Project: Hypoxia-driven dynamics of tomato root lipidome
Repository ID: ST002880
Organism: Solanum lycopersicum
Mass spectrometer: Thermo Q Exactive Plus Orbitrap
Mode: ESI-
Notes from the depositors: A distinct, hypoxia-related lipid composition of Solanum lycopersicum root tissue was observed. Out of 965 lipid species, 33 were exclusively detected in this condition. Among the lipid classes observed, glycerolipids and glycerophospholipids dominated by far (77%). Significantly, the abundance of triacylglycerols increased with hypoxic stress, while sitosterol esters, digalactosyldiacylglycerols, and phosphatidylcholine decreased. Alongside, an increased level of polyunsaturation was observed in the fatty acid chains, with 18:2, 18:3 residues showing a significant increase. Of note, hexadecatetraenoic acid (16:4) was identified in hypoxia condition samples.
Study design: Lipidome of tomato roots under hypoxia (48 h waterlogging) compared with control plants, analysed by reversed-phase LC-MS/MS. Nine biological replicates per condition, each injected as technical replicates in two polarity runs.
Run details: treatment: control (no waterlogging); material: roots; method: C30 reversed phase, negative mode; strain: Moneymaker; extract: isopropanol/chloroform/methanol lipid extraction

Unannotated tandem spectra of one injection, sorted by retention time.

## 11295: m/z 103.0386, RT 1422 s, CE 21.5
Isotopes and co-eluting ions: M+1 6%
57.033:100 59.049:36 103.038:20 82.114:12

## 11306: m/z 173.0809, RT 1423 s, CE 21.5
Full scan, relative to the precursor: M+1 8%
173.081:100 111.080:55 129.878:11 81.068:6 111.871:5

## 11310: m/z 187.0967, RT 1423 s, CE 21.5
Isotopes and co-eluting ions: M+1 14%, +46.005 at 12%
187.097:100 125.096:58 159.894:15 158.892:13 143.898:7 142.897:5 184.071:4 143.070:4 62.925:3 106.065:3 155.052:3

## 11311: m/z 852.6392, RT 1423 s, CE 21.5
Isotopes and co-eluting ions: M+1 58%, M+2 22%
158.974:100 115.919:43 100.932:13 89.012:3 294.217:2 176.187:2 66.903:2

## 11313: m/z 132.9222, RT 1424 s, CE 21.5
115.919:100 132.922:20 100.932:5 116.919:4

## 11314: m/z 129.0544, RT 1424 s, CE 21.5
85.028:100 129.055:38 60.903:35

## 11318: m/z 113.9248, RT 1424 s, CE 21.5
68.994:100 69.998:80 113.925:42 70.025:31 70.030:6 59.048:5 97.930:3 68.013:3

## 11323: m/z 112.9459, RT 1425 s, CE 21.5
68.994:100

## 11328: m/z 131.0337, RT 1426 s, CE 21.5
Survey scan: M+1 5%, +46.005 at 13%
87.044:100 113.925:42 131.034:29 85.064:24 99.924:17

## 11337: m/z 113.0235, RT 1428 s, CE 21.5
68.994:100

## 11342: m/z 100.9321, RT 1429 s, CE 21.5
100.932:100 98.134:6 75.089:5 62.015:4

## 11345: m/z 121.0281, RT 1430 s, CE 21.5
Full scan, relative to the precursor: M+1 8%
121.028:100 71.213:16 79.122:4 71.678:4 105.591:4

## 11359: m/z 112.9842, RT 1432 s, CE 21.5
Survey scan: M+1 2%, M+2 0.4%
68.994:100 112.984:10

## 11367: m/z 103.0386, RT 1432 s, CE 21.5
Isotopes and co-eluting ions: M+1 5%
57.033:100 59.049:27 103.039:19 63.041:11 53.077:10

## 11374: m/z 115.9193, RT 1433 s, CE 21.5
115.919:100 99.924:13

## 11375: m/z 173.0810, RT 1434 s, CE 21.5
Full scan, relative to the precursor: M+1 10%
173.081:100 111.080:46 69.949:29 69.953:24 59.012:6 129.878:6 99.924:5 54.965:5 81.984:4

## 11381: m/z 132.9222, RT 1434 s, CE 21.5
115.919:100 132.922:20 100.932:5 116.920:3

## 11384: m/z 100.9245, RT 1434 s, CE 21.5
100.925:100 94.957:3

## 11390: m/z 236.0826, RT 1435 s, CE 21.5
178.040:100 176.025:68 204.939:24 103.919:22 174.009:19 203.940:17 236.082:15 225.098:13 53.013:12 82.905:11

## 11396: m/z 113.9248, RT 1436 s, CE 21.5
68.994:100 69.998:92 113.925:81 97.930:10 59.049:4

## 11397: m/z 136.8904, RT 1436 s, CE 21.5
136.890:100 93.033:16 93.044:8

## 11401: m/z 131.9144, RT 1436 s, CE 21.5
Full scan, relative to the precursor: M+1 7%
115.919:100 99.924:10 100.932:3

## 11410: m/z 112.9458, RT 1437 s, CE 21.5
68.994:100

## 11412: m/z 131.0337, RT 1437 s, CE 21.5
113.925:100 99.924:39 87.044:38 85.064:16

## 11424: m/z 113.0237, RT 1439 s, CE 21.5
68.994:100

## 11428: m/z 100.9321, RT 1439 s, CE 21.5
100.932:100 71.103:1 71.100:1 57.033:1

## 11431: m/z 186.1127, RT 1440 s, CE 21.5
186.113:100 125.096:80 158.892:38 142.897:20 115.919:8

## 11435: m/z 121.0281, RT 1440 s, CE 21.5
121.028:100 105.936:4 70.007:3

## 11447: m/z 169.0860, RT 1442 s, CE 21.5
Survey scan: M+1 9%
125.096:100 169.086:39 125.060:9 55.949:6

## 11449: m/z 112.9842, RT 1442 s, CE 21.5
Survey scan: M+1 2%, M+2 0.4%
68.994:100 112.984:10
